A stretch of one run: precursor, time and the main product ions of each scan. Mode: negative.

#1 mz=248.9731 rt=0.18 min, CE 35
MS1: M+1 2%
- over 70%: 248.9727
- up to 10%: 249.0025

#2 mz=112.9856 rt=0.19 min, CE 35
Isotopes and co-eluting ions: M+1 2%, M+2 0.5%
- over 70%: 68.9954
- up to 10%: 112.9852

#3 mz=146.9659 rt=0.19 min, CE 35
- over 70%: 61.9881
- up to 10%: 57.9754

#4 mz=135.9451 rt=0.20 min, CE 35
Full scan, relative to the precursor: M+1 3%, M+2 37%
- over 70%: 109.9416
- 10 to 30%: 135.9445

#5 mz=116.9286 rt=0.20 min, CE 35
- over 70%: 100.9256

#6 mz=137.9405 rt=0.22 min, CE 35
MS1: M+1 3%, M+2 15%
- over 70%: 111.9372
- 10 to 30%: 137.9402
- up to 10%: 108.0215

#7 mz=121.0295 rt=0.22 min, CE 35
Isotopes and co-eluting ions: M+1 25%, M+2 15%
- over 70%: 59.0135
- 30 to 70%: 121.0292 61.0178
- 10 to 30%: 92.0265 77.0543
- up to 10%: 60.0169 78.9667 93.0343 96.9772

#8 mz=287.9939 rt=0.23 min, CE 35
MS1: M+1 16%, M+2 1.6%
- over 70%: 59.0135
- 10 to 30%: 60.0169
- up to 10%: 204.9732 228.9740 144.9518 203.9726 143.9516

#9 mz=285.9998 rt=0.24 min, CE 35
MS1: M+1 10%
- over 70%: 59.0135
- 10 to 30%: 201.9779
- up to 10%: 225.9778 142.9437 116.9280 158.9385 141.9569 226.8738 100.9331 135.9446

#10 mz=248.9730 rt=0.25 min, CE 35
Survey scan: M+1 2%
- over 70%: 248.9727
- up to 10%: 61.9880

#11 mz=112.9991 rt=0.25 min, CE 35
- over 70%: 68.9955

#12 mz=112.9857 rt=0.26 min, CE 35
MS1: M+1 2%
- over 70%: 68.9954
- up to 10%: 112.9852

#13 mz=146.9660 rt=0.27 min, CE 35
- over 70%: 61.9881
- up to 10%: 57.9754

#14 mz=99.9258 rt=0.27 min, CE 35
- over 70%: 59.0136
- 10 to 30%: 99.9255
- up to 10%: 72.9929 55.0186

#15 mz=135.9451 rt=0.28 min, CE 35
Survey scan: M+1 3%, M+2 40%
- over 70%: 109.9417
- 10 to 30%: 135.9447

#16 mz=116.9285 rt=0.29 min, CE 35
- over 70%: 100.9256
- up to 10%: 59.0135

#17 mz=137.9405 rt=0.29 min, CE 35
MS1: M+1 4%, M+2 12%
- over 70%: 111.9371
- 10 to 30%: 137.9401
- up to 10%: 108.0214

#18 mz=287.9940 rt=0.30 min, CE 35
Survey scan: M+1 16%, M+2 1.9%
- over 70%: 59.0135
- 10 to 30%: 203.9724
- up to 10%: 227.9725 143.9515 161.9621

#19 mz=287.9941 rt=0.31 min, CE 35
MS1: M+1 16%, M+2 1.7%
- over 70%: 59.0135
- 10 to 30%: 60.0169
- up to 10%: 204.9735 228.9740 144.9519 203.9726 143.9517

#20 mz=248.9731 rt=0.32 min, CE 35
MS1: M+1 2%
- over 70%: 248.9726
- up to 10%: 61.9882

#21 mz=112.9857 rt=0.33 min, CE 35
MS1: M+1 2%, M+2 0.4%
- over 70%: 68.9954
- up to 10%: 112.9852

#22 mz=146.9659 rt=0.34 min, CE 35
- over 70%: 61.9880
- up to 10%: 57.9754

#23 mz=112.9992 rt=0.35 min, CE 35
- over 70%: 68.9955

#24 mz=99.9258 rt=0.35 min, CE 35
- over 70%: 59.0135
- 10 to 30%: 99.9255
- up to 10%: 72.9928 55.0186

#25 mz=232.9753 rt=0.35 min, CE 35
- over 70%: 214.9133
- 30 to 70%: 59.0135
- 10 to 30%: 154.9469
- up to 10%: 172.9572 188.9850 76.9697

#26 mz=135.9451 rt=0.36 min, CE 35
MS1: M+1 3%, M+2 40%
- over 70%: 109.9417
- 10 to 30%: 135.9447

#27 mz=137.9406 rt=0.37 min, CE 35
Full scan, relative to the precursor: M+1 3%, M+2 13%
- over 70%: 111.9372
- 10 to 30%: 137.9402
- up to 10%: 108.0215

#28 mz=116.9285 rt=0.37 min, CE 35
- over 70%: 100.9256
- up to 10%: 59.0135

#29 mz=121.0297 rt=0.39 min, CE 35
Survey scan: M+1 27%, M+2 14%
- over 70%: 59.0135
- 30 to 70%: 121.0292 61.0178
- 10 to 30%: 77.0543 92.0265
- up to 10%: 60.0169 78.9666 93.0344

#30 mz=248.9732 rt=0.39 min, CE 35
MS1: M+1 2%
- over 70%: 248.9727
- up to 10%: 178.2887 61.9881

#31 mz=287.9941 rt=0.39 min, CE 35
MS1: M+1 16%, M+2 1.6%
- over 70%: 59.0135
- 10 to 30%: 60.0168
- up to 10%: 204.9732 228.9736 144.9516 203.9724 143.9514

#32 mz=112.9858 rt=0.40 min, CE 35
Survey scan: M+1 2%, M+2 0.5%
- over 70%: 68.9954
- up to 10%: 112.9852

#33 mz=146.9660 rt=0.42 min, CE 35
- over 70%: 61.9881
- up to 10%: 57.9754

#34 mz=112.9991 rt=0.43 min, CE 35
- over 70%: 68.9955

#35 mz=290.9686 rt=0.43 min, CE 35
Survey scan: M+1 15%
- over 70%: 61.9881
- 10 to 30%: 59.0135
- up to 10%: 142.9438 79.9571 184.9545 60.0169

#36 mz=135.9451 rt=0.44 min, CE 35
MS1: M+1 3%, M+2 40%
- over 70%: 109.9416
- 10 to 30%: 135.9446

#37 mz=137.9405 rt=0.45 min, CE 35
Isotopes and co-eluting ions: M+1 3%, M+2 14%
- over 70%: 111.9370
- 10 to 30%: 137.9400
- up to 10%: 108.0213

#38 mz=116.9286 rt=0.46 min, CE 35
- over 70%: 100.9256
- up to 10%: 59.0135

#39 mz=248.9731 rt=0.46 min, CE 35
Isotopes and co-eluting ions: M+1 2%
- over 70%: 248.9727
- up to 10%: 178.2911 61.9880

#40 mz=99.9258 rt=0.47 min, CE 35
- over 70%: 59.0135
- 10 to 30%: 99.9254
- up to 10%: 72.9928 55.0186

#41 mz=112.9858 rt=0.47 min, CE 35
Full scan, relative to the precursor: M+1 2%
- over 70%: 68.9954
- up to 10%: 112.9852

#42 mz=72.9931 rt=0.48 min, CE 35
- over 70%: 72.9928
- 10 to 30%: 55.9757

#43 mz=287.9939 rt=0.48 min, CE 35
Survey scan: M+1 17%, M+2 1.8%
- over 70%: 59.0135
- 10 to 30%: 60.0169
- up to 10%: 204.9732 228.9740 144.9518 203.9725 143.9516

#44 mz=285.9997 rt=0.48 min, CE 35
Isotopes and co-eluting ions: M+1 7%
- over 70%: 59.0135
- 10 to 30%: 201.9780
- up to 10%: 225.9779 226.8740 141.9571 142.9438 116.9281 100.9333 158.9386 99.9256

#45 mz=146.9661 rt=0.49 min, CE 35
- over 70%: 61.9880
- up to 10%: 57.9754

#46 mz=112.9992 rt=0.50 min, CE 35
- over 70%: 68.9954

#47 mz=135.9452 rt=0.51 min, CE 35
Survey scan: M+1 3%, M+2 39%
- over 70%: 109.9417
- 10 to 30%: 135.9447

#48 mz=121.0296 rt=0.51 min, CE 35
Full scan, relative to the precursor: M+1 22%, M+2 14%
- over 70%: 59.0135
- 30 to 70%: 121.0290 61.0177
- 10 to 30%: 77.0542 92.0264
- up to 10%: 60.0168 78.9665 93.0344

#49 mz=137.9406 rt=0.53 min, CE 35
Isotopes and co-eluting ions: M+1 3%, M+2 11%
- over 70%: 111.9372
- 10 to 30%: 137.9402
- up to 10%: 108.0215

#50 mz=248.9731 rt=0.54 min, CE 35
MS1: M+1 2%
- over 70%: 248.9727
- up to 10%: 61.9881 79.9570 135.9447

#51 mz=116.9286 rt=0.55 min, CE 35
- over 70%: 100.9256
- up to 10%: 59.0135

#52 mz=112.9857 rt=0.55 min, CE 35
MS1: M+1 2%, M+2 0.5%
- over 70%: 68.9954
- up to 10%: 112.9853

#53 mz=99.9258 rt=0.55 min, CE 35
- over 70%: 59.0135
- 10 to 30%: 99.9255
- up to 10%: 72.9928 55.0186

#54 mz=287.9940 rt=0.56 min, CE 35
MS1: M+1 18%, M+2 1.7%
- over 70%: 59.0135
- 10 to 30%: 60.0169
- up to 10%: 204.9733 228.9738 144.9518 203.9724 143.9516

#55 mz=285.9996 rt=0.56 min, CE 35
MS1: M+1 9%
- over 70%: 59.0136
- 10 to 30%: 201.9783
- up to 10%: 225.9782 158.9386 141.9573 142.9438 116.9282 100.9333 135.9447 226.8744

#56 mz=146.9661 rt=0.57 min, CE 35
- over 70%: 61.9880
- up to 10%: 57.9753

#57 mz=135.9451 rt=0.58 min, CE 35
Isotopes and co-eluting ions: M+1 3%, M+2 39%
- over 70%: 109.9417
- 10 to 30%: 135.9447

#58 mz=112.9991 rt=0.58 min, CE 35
- over 70%: 68.9954

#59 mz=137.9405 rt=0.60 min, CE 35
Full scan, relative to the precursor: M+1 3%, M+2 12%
- over 70%: 111.9371
- 10 to 30%: 137.9400
- up to 10%: 108.0213

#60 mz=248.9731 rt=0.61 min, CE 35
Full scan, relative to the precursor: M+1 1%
- over 70%: 248.9727
- up to 10%: 61.9881 135.9449 79.9569

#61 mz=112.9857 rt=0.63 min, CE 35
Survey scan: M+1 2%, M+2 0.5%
- over 70%: 68.9955
- up to 10%: 112.9853

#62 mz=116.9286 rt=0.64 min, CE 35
- over 70%: 100.9256
- up to 10%: 59.0135

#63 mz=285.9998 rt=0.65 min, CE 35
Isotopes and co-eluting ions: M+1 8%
- over 70%: 59.0135
- 10 to 30%: 201.9782
- up to 10%: 225.9783 141.9572 158.9387 142.9438 226.8741 116.9281 100.9333 135.9446

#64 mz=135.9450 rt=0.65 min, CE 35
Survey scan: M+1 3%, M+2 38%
- over 70%: 109.9417
- 10 to 30%: 135.9446

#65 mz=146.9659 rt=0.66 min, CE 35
- over 70%: 61.9881
- up to 10%: 57.9754

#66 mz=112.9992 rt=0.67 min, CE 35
- over 70%: 68.9955

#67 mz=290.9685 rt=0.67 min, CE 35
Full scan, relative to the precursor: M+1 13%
- over 70%: 61.9881
- 10 to 30%: 59.0136
- up to 10%: 142.9439 79.9571

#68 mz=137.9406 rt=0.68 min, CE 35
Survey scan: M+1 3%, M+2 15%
- over 70%: 111.9372
- 10 to 30%: 137.9402
- up to 10%: 108.0215

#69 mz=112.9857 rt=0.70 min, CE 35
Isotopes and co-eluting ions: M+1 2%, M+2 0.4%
- over 70%: 68.9954
- up to 10%: 112.9852

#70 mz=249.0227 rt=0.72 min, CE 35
- over 70%: 249.0217
- 30 to 70%: 169.0657

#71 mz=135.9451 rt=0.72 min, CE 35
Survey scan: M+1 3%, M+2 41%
- over 70%: 109.9417
- 10 to 30%: 135.9447

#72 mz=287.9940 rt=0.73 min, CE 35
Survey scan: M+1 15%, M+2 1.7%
- over 70%: 59.0136
- 10 to 30%: 60.0169
- up to 10%: 204.9735 228.9740 144.9519 203.9726 143.9517

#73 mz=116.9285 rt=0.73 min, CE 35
- over 70%: 100.9255
- up to 10%: 59.0134

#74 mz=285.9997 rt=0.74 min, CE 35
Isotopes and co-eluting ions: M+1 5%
- over 70%: 59.0135
- 10 to 30%: 201.9782
- up to 10%: 225.9782 141.9571 116.9281 158.9386 226.8741 135.9446 142.9439 100.9335

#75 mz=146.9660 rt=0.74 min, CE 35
- over 70%: 61.9881
- up to 10%: 57.9754

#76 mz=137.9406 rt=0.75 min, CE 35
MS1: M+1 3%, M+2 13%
- over 70%: 111.9371
- 10 to 30%: 137.9401
- up to 10%: 108.0214

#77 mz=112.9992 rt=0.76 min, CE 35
- over 70%: 68.9954

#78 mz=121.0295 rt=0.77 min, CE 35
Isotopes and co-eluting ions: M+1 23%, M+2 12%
- over 70%: 59.0135
- 30 to 70%: 61.0177 121.0291
- 10 to 30%: 77.0542 92.0264
- up to 10%: 60.0169 78.9665 93.0342

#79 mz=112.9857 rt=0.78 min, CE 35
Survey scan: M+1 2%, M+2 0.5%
- over 70%: 68.9955
- up to 10%: 112.9853

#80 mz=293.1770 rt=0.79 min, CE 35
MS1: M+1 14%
- over 70%: 96.9599 293.1784
- 30 to 70%: 221.1542 236.1050
- 10 to 30%: 220.1462 274.8802 232.9242 214.9135
- up to 10%: 61.9882 193.1594

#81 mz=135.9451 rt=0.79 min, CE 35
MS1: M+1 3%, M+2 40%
- over 70%: 109.9416
- 10 to 30%: 135.9446

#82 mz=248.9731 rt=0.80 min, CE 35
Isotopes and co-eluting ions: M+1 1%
- over 70%: 248.9726
- 10 to 30%: 169.0653
- up to 10%: 79.9570 61.9880 59.0135 225.8789 137.8593 56.0197

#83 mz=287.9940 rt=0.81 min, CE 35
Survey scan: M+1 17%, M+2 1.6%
- over 70%: 59.0135
- 10 to 30%: 60.0169
- up to 10%: 204.9735 228.9739 144.9520 203.9726 143.9517

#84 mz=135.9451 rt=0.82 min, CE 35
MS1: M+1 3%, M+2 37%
- over 70%: 111.9372
- up to 10%: 108.0215

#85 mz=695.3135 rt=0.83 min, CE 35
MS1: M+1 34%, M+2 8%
- over 70%: 695.3104
- up to 10%: 653.3000 205.1590 427.1882 447.1339 285.1252

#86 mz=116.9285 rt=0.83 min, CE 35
- over 70%: 100.9257
- up to 10%: 59.0136

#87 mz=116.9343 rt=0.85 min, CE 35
- over 70%: 99.9255

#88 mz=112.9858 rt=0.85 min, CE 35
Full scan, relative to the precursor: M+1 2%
- over 70%: 68.9954
- up to 10%: 112.9852

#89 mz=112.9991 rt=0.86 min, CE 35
- over 70%: 68.9955

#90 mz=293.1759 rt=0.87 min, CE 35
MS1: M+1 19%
- over 70%: 221.1539
- 30 to 70%: 236.1048 220.1461 293.1780 96.9597
- 10 to 30%: 274.8800 232.9241 214.9134 193.1593 61.9880

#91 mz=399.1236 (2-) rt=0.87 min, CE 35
- over 70%: 135.9447
- 10 to 30%: 662.3004
- up to 10%: 663.3036 109.9417 261.8898 136.9480 394.1768

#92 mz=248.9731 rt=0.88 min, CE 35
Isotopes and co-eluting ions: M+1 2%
- over 70%: 248.9728
- 30 to 70%: 169.0654
- up to 10%: 135.9447 79.9572 61.9881 205.1589

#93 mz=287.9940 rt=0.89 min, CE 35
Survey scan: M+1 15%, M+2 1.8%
- over 70%: 59.0135
- 10 to 30%: 203.9725
- up to 10%: 227.9726 143.9516 161.9621

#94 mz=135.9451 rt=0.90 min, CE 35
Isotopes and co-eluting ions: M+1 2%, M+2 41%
- over 70%: 109.9417
- 10 to 30%: 135.9447

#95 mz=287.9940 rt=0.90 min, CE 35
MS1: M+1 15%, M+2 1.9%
- over 70%: 59.0135
- 10 to 30%: 60.0169
- up to 10%: 204.9733 228.9741 144.9517 143.9516 203.9724 61.9880

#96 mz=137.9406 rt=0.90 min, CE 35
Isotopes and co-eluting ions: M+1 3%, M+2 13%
- over 70%: 111.9372
- 10 to 30%: 137.9401
- up to 10%: 108.0215

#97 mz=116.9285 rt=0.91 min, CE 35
- over 70%: 99.9255 116.9282

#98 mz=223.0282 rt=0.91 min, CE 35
- over 70%: 223.0278
- 10 to 30%: 149.0093 74.9905 93.0010
- up to 10%: 206.9966 166.0632 195.1389 96.9597 150.9885 59.9670

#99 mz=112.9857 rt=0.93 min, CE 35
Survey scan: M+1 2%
- over 70%: 68.9954
- up to 10%: 112.9852

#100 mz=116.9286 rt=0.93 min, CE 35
- over 70%: 100.9257

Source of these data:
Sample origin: Homo sapiens
Mass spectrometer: Thermo Orbitrap Fusion Lumos Tribrid
Method: HILIC negative mode
Material: pre-infusion CD19 CAR-T cells
Clinical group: leukemia
Run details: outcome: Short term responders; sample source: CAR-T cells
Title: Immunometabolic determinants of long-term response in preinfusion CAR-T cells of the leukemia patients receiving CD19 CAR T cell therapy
